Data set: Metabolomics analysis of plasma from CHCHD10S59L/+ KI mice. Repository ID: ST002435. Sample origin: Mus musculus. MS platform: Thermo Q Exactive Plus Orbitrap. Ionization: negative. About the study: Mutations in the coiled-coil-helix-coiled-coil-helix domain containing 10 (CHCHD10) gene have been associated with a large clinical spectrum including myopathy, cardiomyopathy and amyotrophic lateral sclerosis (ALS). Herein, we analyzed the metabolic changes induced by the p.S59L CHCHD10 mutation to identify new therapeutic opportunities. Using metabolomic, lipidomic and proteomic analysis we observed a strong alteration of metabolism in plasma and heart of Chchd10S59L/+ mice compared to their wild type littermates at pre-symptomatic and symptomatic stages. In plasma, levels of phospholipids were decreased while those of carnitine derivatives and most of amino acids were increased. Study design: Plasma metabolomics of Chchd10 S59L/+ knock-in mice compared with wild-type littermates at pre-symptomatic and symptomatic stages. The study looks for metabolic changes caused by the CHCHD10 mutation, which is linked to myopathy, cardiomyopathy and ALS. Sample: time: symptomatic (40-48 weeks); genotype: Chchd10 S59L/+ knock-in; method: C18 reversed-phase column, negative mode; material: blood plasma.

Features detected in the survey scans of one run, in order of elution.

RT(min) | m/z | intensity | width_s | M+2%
1.27 | 104.927 | 7.1e5 | 15 | -
1.27 | 348.999 | 7.0e5 | 26 | -
1.27 | 290.950 | 4.4e5 | 7 | -
1.27 | 143.034 | 2.8e5 | 9 | -
1.27 | 685.004 | 2.6e5 | 5 | -
1.27 | 227.983 | 2.0e5 | 6 | -
1.27 | 58.004 | 1.9e5 | 7 | -
1.27 | 58.003 | 1.7e5 | 3 | -
1.27 | 386.034 | 1.0e6 | 9 | -
1.27 | 68.994 | 7.8e5 | 11 | -
1.27 | 291.216 | 7.6e5 | 5 | -
1.27 | 477.077 | 5.2e5 | 10 | -
1.27 | 505.996 | 2.2e5 | 5 | -
1.27 | 189.949 | 2.1e5 | 2 | -
1.27 | 171.077 | 2.1e5 | 12 | -
1.27 | 204.950 | 2.0e5 | 4 | -
1.27 | 786.974 | 1.9e5 | 2 | -
1.27 | 60.595 | 1.8e5 | 3 | -
1.27 | 89.001 | 2.9e5 | 5 | -
1.28 | 641.090 | 6.3e5 | 14 | -
1.28 | 116.071 | 4.6e5 | 5 | -
1.28 | 186.045 | 4.0e5 | 6 | -
1.28 | 177.040 | 3.0e5 | 1 | -
1.28 | 622.133 | 2.5e5 | 13 | -
1.28 | 221.012 | 7.4e5 | 4 | -
1.28 | 165.040 | 5.8e5 | 5 | -
1.28 | 59.012 | 1.7e5 | 11 | -
1.29 | 173.056 | 4.0e5 | 7 | -
1.29 | 426.985 | 2.1e5 | 3 | -
1.29 | 100.932 | 2.0e5 | 3 | -
1.29 | 404.070 | 2.1e5 | 6 | -
1.29 | 86.023 | 2.1e5 | 6 | -
1.29 | 133.923 | 2.0e5 | 6 | -
1.30 | 145.923 | 2.7e5 | 7 | -
1.30 | 136.898 | 2.0e5 | 2 | -
1.30 | 606.160 | 6.5e5 | 14 | -
1.30 | 418.964 | 3.2e5 | 12 | -
1.30 | 72.992 | 2.9e5 | 12 | -
1.30 | 117.924 | 1.8e5 | 8 | -
1.31 | 632.092 | 3.4e5 | 8 | -
1.31 | 225.062 | 1.7e5 | 3 | -
1.31 | 294.092 | 1.0e6 | 13 | -
1.31 | 389.062 | 5.3e5 | 11 | -
1.31 | 67.274 | 2.0e5 | 5 | -
1.31 | 390.019 | 1.8e5 | 2 | -
1.31 | 300.006 | 8.2e5 | 15 | -
1.31 | 147.029 | 5.3e5 | 5 | -
1.31 | 266.946 | 3.8e5 | 4 | -
1.31 | 390.055 | 3.0e5 | 11 | -
1.31 | 645.091 | 2.3e5 | 4 | -
1.31 | 415.964 | 1.8e5 | 2 | -
1.32 | 341.002 | 2.6e5 | 9 | -
1.32 | 159.113 | 5.8e5 | 11 | -
1.32 | 88.987 | 3.2e5 | 6 | -
1.32 | 226.976 | 2.7e5 | 13 | -
1.32 | 412.965 | 2.2e5 | 3 | -
1.32 | 607.134 | 2.2e5 | 5 | -
1.33 | 621.131 | 9.7e5 | 14 | -
1.33 | 177.040 | 2.2e5 | 3 | -
1.33 | 59.011 | 1.7e5 | 12 | -
1.33 | 88.039 | 5.4e5 | 8 | -
1.33 | 183.015 | 2.1e5 | 5 | -
1.34 | 117.918 | 4.9e5 | 14 | -
1.34 | 78.958 | 2.2e5 | 9 | -
1.34 | 642.093 | 2.0e5 | 5 | -
1.34 | 125.023 | 1.9e5 | 2 | -
1.34 | 640.097 | 5.3e5 | 11 | -
1.34 | 460.116 | 4.3e5 | 4 | -
1.35 | 627.092 | 8.2e5 | 13 | -
1.35 | 113.925 | 8.0e5 | 14 | -
1.35 | 185.948 | 1.8e5 | 7 | -
1.35 | 143.082 | 3.7e5 | 5 | -
1.35 | 133.013 | 1.9e5 | 7 | -
1.35 | 98.948 | 8.0e5 | 6 | -
1.35 | 174.040 | 4.4e5 | 5 | -
1.35 | 157.097 | 3.5e5 | 10 | -
1.35 | 688.007 | 2.2e5 | 5 | -
1.35 | 100.932 | 2.1e5 | 5 | -
1.36 | 344.164 | 2.1e5 | 6 | -
1.37 | 646.089 | 3.3e5 | 18 | -
1.37 | 635.094 | 3.8e5 | 13 | -
1.37 | 203.103 | 3.7e5 | 13 | -
1.37 | 692.006 | 3.0e5 | 10 | -
1.37 | 133.050 | 1.9e5 | 5 | -
1.38 | 341.002 | 2.5e5 | 7 | -
1.38 | 203.997 | 1.9e5 | 3 | -
1.38 | 290.954 | 5.9e5 | 5 | -
1.38 | 190.035 | 2.0e5 | 4 | -
1.39 | 100.945 | 2.9e5 | 5 | -
1.39 | 412.965 | 2.1e5 | 2 | -
1.39 | 189.088 | 1.8e5 | 5 | -
1.40 | 184.985 | 1.9e5 | 4 | -
1.40 | 685.004 | 2.5e5 | 9 | -
1.40 | 217.016 | 1.6e5 | 5 | -
1.41 | 661.098 | 7.4e5 | 10 | -
1.41 | 644.089 | 6.4e5 | 9 | -
1.41 | 88.039 | 3.4e5 | 2 | -
1.41 | 343.827 | 2.1e5 | 6 | -
1.41 | 697.001 | 1.6e5 | 6 | -
1.42 | 143.034 | 2.3e5 | 7 | -
1.42 | 225.062 | 2.1e5 | 10 | -
1.42 | 72.992 | 2.1e5 | 12 | -
1.42 | 547.151 | 1.9e5 | 5 | -
1.42 | 608.092 | 1.8e5 | 2 | -
1.42 | 135.030 | 1.7e5 | 5 | -
1.42 | 68.994 | 9.8e5 | 17 | -
1.42 | 291.213 | 4.0e5 | 5 | -
1.42 | 329.030 | 4.0e5 | 11 | -
1.42 | 662.100 | 2.6e5 | 9 | -
1.42 | 348.006 | 2.0e5 | 2 | -
1.43 | 129.018 | 6.2e5 | 6 | -
1.43 | 691.059 | 9.1e5 | 5 | -
1.43 | 345.964 | 7.0e5 | 6 | -
1.43 | 184.954 | 6.7e5 | 7 | -
1.43 | 85.028 | 2.9e5 | 4 | -
1.43 | 483.111 | 2.7e5 | 3 | -
1.43 | 505.093 | 1.9e5 | 5 | -
1.43 | 444.923 | 1.8e5 | 6 | -
1.44 | 173.008 | 7.5e5 | 6 | -
1.44 | 314.070 | 2.2e5 | 12 | -
1.44 | 538.084 | 2.0e5 | 4 | -
1.44 | 353.996 | 3.7e5 | 5 | -
1.45 | 112.011 | 3.8e5 | 6 | -
1.45 | 580.142 | 1.8e5 | 5 | -
1.46 | 447.960 | 3.6e5 | 3 | -
1.46 | 692.062 | 2.4e5 | 6 | -
1.46 | 478.017 | 1.7e5 | 4 | -
1.46 | 347.060 | 6.3e5 | 6 | -
1.46 | 135.970 | 2.6e5 | 3 | -
1.47 | 351.057 | 2.2e5 | 5 | -
1.47 | 290.946 | 6.1e5 | 6 | -
1.47 | 445.981 | 1.9e5 | 5 | -
1.47 | 99.924 | 8.9e5 | 3 | -
1.48 | 157.061 | 3.8e5 | 17 | -
1.48 | 175.072 | 6.4e5 | 20 | -
1.48 | 289.937 | 3.4e5 | 12 | -
1.49 | 145.036 | 3.7e5 | 4 | -
1.49 | 645.089 | 8.6e5 | 5 | -
1.49 | 647.086 | 4.2e5 | 6 | -
1.51 | 101.023 | 6.4e5 | 8 | -
1.51 | 118.926 | 5.1e5 | 5 | -
1.51 | 714.009 | 1.7e5 | 15 | -
1.51 | 231.062 | 1.6e5 | 10 | -
1.51 | 649.085 | 4.1e5 | 6 | -
1.51 | 255.060 | 2.4e5 | 9 | -
1.51 | 701.996 | 2.3e5 | 5 | -
1.51 | 315.885 | 1.9e5 | 5 | -
1.51 | 116.034 | 5.7e5 | 5 | -
1.51 | 321.967 | 2.6e5 | 12 | -
1.51 | 458.110 | 2.5e5 | 4 | -
1.51 | 216.853 | 2.2e5 | 5 | -
1.51 | 279.909 | 2.1e5 | 7 | -
1.51 | 158.900 | 2.0e5 | 6 | -
1.52 | 351.998 | 1.0e6 | 23 | -
1.52 | 698.000 | 4.3e5 | 6 | 56
1.52 | 286.993 | 2.8e5 | 15 | -
1.52 | 331.996 | 3.3e5 | 22 | -
1.52 | 61.987 | 2.9e5 | 1 | -
1.52 | 155.009 | 2.0e5 | 6 | -
1.53 | 174.828 | 4.1e5 | 6 | -
1.53 | 283.995 | 2.1e5 | 22 | -
1.53 | 461.926 | 1.9e5 | 8 | -
1.53 | 491.927 | 1.8e5 | 6 | -
1.53 | 497.920 | 1.8e5 | 5 | -
1.53 | 172.829 | 1.0e6 | 7 | -
1.53 | 191.842 | 9.3e5 | 6 | -
1.53 | 195.837 | 4.3e5 | 6 | -
1.53 | 111.019 | 3.7e5 | 9 | -
1.53 | 197.835 | 2.2e5 | 6 | -
1.54 | 193.839 | 1.1e6 | 7 | -
1.54 | 310.097 | 4.0e5 | 5 | -
1.55 | 411.983 | 2.2e5 | 8 | -
1.55 | 244.940 | 2.1e5 | 6 | -
1.56 | 381.006 | 3.1e5 | 11 | -
1.56 | 114.933 | 8.1e5 | 2 | -
1.56 | 216.846 | 3.5e5 | 5 | -
1.56 | 214.849 | 3.4e5 | 5 | -
1.57 | 460.923 | 8.6e5 | 10 | -
1.57 | 352.014 | 2.1e5 | 13 | -
1.58 | 546.012 | 1.7e5 | 3 | -
1.59 | 228.846 | 1.8e5 | 6 | -
1.59 | 176.874 | 2.3e5 | 7 | -
1.60 | 218.817 | 1.0e6 | 5 | -
1.60 | 133.050 | 2.0e5 | 11 | -
1.60 | 220.814 | 9.4e5 | 5 | -
1.60 | 222.811 | 3.5e5 | 5 | -
1.60 | 101.023 | 1.0e6 | 12 | -
1.60 | 114.933 | 7.7e5 | 331 | -
1.60 | 229.047 | 4.7e5 | 6 | -
1.60 | 118.926 | 4.6e5 | 8 | -
1.60 | 269.880 | 2.2e5 | 4 | -
1.61 | 351.016 | 2.7e5 | 11 | -
1.61 | 111.008 | 2.2e5 | 7 | -
1.61 | 277.843 | 1.6e5 | 3 | -
1.61 | 61.987 | 2.7e5 | 22 | -
1.61 | 275.846 | 2.0e5 | 3 | -
1.62 | 160.841 | 5.3e5 | 19 | -
1.62 | 272.958 | 4.4e5 | 5 | -
1.62 | 311.884 | 3.2e5 | 3 | -
1.62 | 244.963 | 1.8e5 | 5 | -
1.62 | 164.835 | 1.7e5 | 15 | -
1.62 | 292.872 | 5.2e5 | 3 | 15
1.62 | 162.838 | 4.9e5 | 17 | -
1.62 | 313.881 | 2.0e5 | 3 | -
1.62 | 196.022 | 1.7e5 | 6 | -
1.63 | 219.077 | 1.9e5 | 4 | -
1.64 | 368.010 | 9.0e5 | 24 | -
1.65 | 227.960 | 6.3e5 | 4 | -
1.65 | 153.868 | 4.8e5 | 5 | -
1.65 | 358.047 | 3.9e5 | 3 | -
1.65 | 155.865 | 3.2e5 | 5 | -
1.65 | 321.016 | 1.8e5 | 6 | -
1.65 | 99.925 | 6.0e5 | 6 | -
1.65 | 99.007 | 4.9e5 | 5 | -
1.65 | 348.018 | 2.8e5 | 3 | -
1.65 | 104.927 | 2.5e5 | 25 | -
1.66 | 216.944 | 6.8e5 | 3 | -
1.66 | 331.072 | 3.1e5 | 5 | -
1.66 | 298.974 | 1.9e5 | 3 | -
1.66 | 367.011 | 9.9e5 | 22 | -
1.66 | 130.086 | 7.4e5 | 4 | -
1.66 | 290.929 | 2.8e5 | 4 | -
1.66 | 301.026 | 2.5e5 | 3 | -
1.66 | 432.121 | 2.3e5 | 3 | -
1.66 | 337.003 | 2.0e5 | 3 | -
1.66 | 200.971 | 1.8e5 | 4 | -
1.67 | 261.942 | 8.9e5 | 5 | -
1.67 | 275.010 | 6.3e5 | 6 | -
1.67 | 323.029 | 6.2e5 | 10 | -
1.67 | 287.958 | 4.2e5 | 3 | -
1.67 | 347.031 | 3.6e5 | 3 | -
1.67 | 292.926 | 2.8e5 | 4 | -
1.67 | 113.925 | 2.4e5 | 104 | -
1.67 | 196.028 | 2.3e5 | 8 | -
1.67 | 360.099 | 1.7e5 | 4 | -
1.67 | 254.982 | 6.3e5 | 8 | -
1.68 | 241.884 | 9.7e5 | 5 | 71
1.68 | 257.028 | 1.9e5 | 3 | -
1.68 | 259.963 | 1.8e5 | 5 | -
1.68 | 251.913 | 3.8e5 | 5 | -
1.68 | 233.947 | 4.7e5 | 10 | -
1.69 | 279.858 | 1.0e6 | 5 | 35
1.70 | 201.802 | 6.9e5 | 14 | -
1.70 | 193.815 | 3.2e5 | 11 | -
1.70 | 259.816 | 2.0e5 | 9 | -
1.72 | 257.819 | 5.5e5 | 36 | -
1.72 | 371.001 | 5.9e5 | 22 | -
1.72 | 160.061 | 3.0e5 | 5 | -
1.72 | 255.822 | 5.2e5 | 37 | -
1.72 | 185.056 | 3.3e5 | 6 | -
1.72 | 210.019 | 1.9e5 | 9 | -
1.73 | 99.925 | 4.9e5 | 1 | -
1.74 | 356.007 | 3.3e5 | 16 | -
1.75 | 342.825 | 1.8e5 | 11 | -
1.76 | 157.862 | 5.6e5 | 16 | -
1.76 | 197.902 | 4.8e5 | 14 | -
1.76 | 215.886 | 2.7e5 | 12 | -
1.76 | 235.072 | 2.2e5 | 4 | -
1.77 | 161.849 | 3.3e5 | 12 | -
1.77 | 122.893 | 7.6e5 | 13 | -
1.77 | 119.034 | 4.3e5 | 23 | -
1.77 | 295.005 | 1.7e5 | 24 | -
1.78 | 225.897 | 9.2e5 | 13 | -
1.78 | 188.056 | 4.3e5 | 5 | -
1.78 | 159.859 | 3.8e5 | 13 | -
1.78 | 227.894 | 3.4e5 | 12 | -
1.78 | 177.844 | 1.8e5 | 20 | -
1.78 | 124.890 | 2.2e5 | 12 | -
1.78 | 156.894 | 1.7e5 | 219 | -
1.78 | 199.899 | 1.7e5 | 13 | -
1.78 | 127.869 | 1.6e5 | 13 | -
1.79 | 261.851 | 4.8e5 | 100 | -
1.79 | 103.919 | 9.7e5 | 446 | -
1.79 | 129.018 | 2.4e5 | 12 | -
1.80 | 215.868 | 6.9e5 | 11 | -
1.80 | 123.901 | 2.7e5 | 22 | -
1.80 | 217.865 | 4.7e5 | 11 | -
1.80 | 118.926 | 4.5e5 | 2 | -
1.80 | 290.089 | 3.3e5 | 9 | -
1.80 | 90.932 | 2.4e5 | 52 | -
1.81 | 352.854 | 7.1e5 | 14 | -
1.81 | 209.833 | 5.5e5 | 12 | -
1.81 | 163.846 | 3.0e5 | 12 | -
1.81 | 125.872 | 2.6e5 | 13 | -
1.81 | 179.841 | 1.7e5 | 21 | -
1.82 | 163.941 | 2.6e5 | 310 | -
1.84 | 99.925 | 4.8e5 | 2 | -
1.84 | 178.017 | 6.0e5 | 8 | -
1.84 | 180.066 | 1.8e5 | 7 | -
1.85 | 179.936 | 2.9e5 | 14 | -
1.85 | 362.051 | 7.1e5 | 8 | -
1.85 | 342.120 | 6.7e5 | 6 | -
1.85 | 118.926 | 3.8e5 | 2 | -
1.85 | 162.893 | 2.3e5 | 66 | -
1.85 | 147.029 | 2.2e5 | 7 | -
1.86 | 281.036 | 3.9e5 | 5 | -
1.86 | 403.904 | 3.2e5 | 5 | 93
1.86 | 200.056 | 1.9e5 | 5 | -
1.87 | 110.024 | 1.7e5 | 5 | -
1.87 | 387.985 | 6.7e5 | 4 | 5
1.87 | 367.928 | 3.5e5 | 4 | 60
1.87 | 377.956 | 2.1e5 | 4 | -
1.87 | 333.095 | 1.9e5 | 5 | -
1.88 | 99.925 | 5.4e5 | 3 | -
1.91 | 99.925 | 5.3e5 | 1 | -
1.91 | 118.926 | 4.1e5 | 5 | -
1.91 | 347.110 | 2.9e5 | 3 | -
1.92 | 228.909 | 1.7e5 | 5 | -
1.92 | 232.998 | 4.1e5 | 5 | -
1.92 | 265.879 | 2.5e5 | 5 | -
1.93 | 104.042 | 7.7e5 | 4 | -
1.93 | 171.027 | 5.3e5 | 4 | -
1.93 | 231.899 | 4.4e5 | 5 | -
1.93 | 245.967 | 3.1e5 | 5 | -
1.93 | 273.888 | 3.0e5 | 4 | -
1.93 | 61.987 | 2.4e5 | 14 | -
1.93 | 203.972 | 1.7e5 | 4 | -
1.93 | 245.947 | 1.6e5 | 4 | -
1.93 | 204.965 | 1.6e5 | 5 | -
1.93 | 59.012 | 3.5e5 | 4 | -
1.93 | 245.983 | 3.4e5 | 5 | -
1.93 | 225.909 | 2.9e5 | 5 | -
1.93 | 202.965 | 2.9e5 | 5 | -
1.93 | 297.945 | 2.7e5 | 4 | -
1.93 | 185.962 | 2.6e5 | 5 | -
1.93 | 239.931 | 4.6e5 | 5 | -
1.93 | 229.069 | 2.1e5 | 3 | -
1.93 | 287.917 | 1.8e5 | 5 | -
1.94 | 253.919 | 5.7e5 | 5 | -
1.94 | 99.925 | 5.2e5 | 17 | -
1.94 | 364.890 | 3.0e5 | 5 | -
1.94 | 248.966 | 2.7e5 | 5 | -
1.94 | 263.882 | 2.4e5 | 5 | -
1.94 | 224.023 | 2.0e5 | 8 | -
1.94 | 210.972 | 1.8e5 | 5 | -
1.98 | 160.892 | 1.7e5 | 237 | -
2.01 | 235.072 | 1.9e5 | 4 | -
2.03 | 611.145 | 4.6e5 | 6 | -
2.06 | 130.050 | 6.2e5 | 6 | -
2.06 | 73.028 | 6.4e5 | 4 | -
2.06 | 259.999 | 2.3e5 | 3 | -
2.06 | 231.899 | 1.8e5 | 5 | -
2.06 | 232.998 | 1.8e5 | 4 | -
2.06 | 364.890 | 1.6e5 | 4 | -
2.07 | 237.934 | 5.4e5 | 4 | 36
2.07 | 118.926 | 3.7e5 | 3 | -
2.07 | 171.027 | 2.2e5 | 4 | -
2.08 | 253.919 | 4.0e5 | 4 | -
2.11 | 118.926 | 3.6e5 | 2 | -
2.12 | 253.093 | 2.4e5 | 5 | -
2.15 | 118.926 | 3.5e5 | 6 | -
2.17 | 219.077 | 3.1e5 | 4 | -
2.18 | 103.039 | 7.7e5 | 1 | -
2.18 | 159.893 | 1.8e5 | 214 | -
2.20 | 348.044 | 1.7e5 | 9 | -
2.22 | 99.924 | 5.3e5 | 3 | -
2.22 | 253.861 | 1.7e5 | 4 | -
2.23 | 251.864 | 2.2e5 | 4 | -
2.23 | 261.893 | 1.7e5 | 5 | -
2.24 | 118.926 | 3.4e5 | 2 | -
2.24 | 205.936 | 2.4e5 | 215 | -
2.24 | 146.938 | 2.1e5 | 64 | -
2.25 | 118.926 | 3.3e5 | 2 | -
2.27 | 99.924 | 4.7e5 | 3 | -
2.29 | 99.924 | 4.7e5 | 1 | -
2.31 | 229.902 | 2.6e5 | 7 | -
2.32 | 247.963 | 4.3e5 | 8 | -
2.33 | 118.926 | 3.4e5 | 3 | -
2.33 | 253.919 | 2.6e5 | 7 | -
2.33 | 61.987 | 2.2e5 | 1 | -
2.34 | 227.905 | 3.8e5 | 8 | -
2.35 | 61.987 | 2.7e5 | 3 | -
2.35 | 99.924 | 4.9e5 | 2 | -
2.38 | 99.924 | 4.8e5 | 6 | -
2.40 | 118.926 | 3.4e5 | 3 | -
2.42 | 118.926 | 3.0e5 | 2 | -
2.42 | 164.947 | 1.6e5 | 25 | -
2.44 | 61.987 | 2.4e5 | 5 | -
2.45 | 118.926 | 3.0e5 | 1 | -
2.46 | 236.930 | 1.9e5 | 325 | -
2.47 | 118.926 | 3.0e5 | 1 | -
2.47 | 183.876 | 2.2e5 | 52 | -
2.50 | 99.924 | 4.3e5 | 1 | -
2.50 | 145.050 | 3.2e5 | 8 | -
2.51 | 118.926 | 3.0e5 | 3 | -
2.52 | 390.108 | 2.3e5 | 10 | -
2.53 | 159.029 | 2.1e5 | 16 | -
2.54 | 130.086 | 9.9e5 | 13 | -
2.54 | 202.108 | 4.4e5 | 12 | -
2.54 | 118.926 | 3.1e5 | 1 | -
2.54 | 358.811 | 2.1e5 | 55 | -
2.54 | 291.866 | 1.8e5 | 45 | -
2.56 | 196.885 | 2.4e5 | 51 | -
2.56 | 312.096 | 1.9e5 | 5 | -
2.56 | 99.924 | 4.6e5 | 4 | -
2.57 | 119.034 | 4.4e5 | 49 | -
2.57 | 118.926 | 3.4e5 | 2 | -
2.57 | 273.073 | 3.2e5 | 5 | -
2.57 | 204.892 | 2.2e5 | 47 | -
2.58 | 227.067 | 5.4e5 | 5 | -
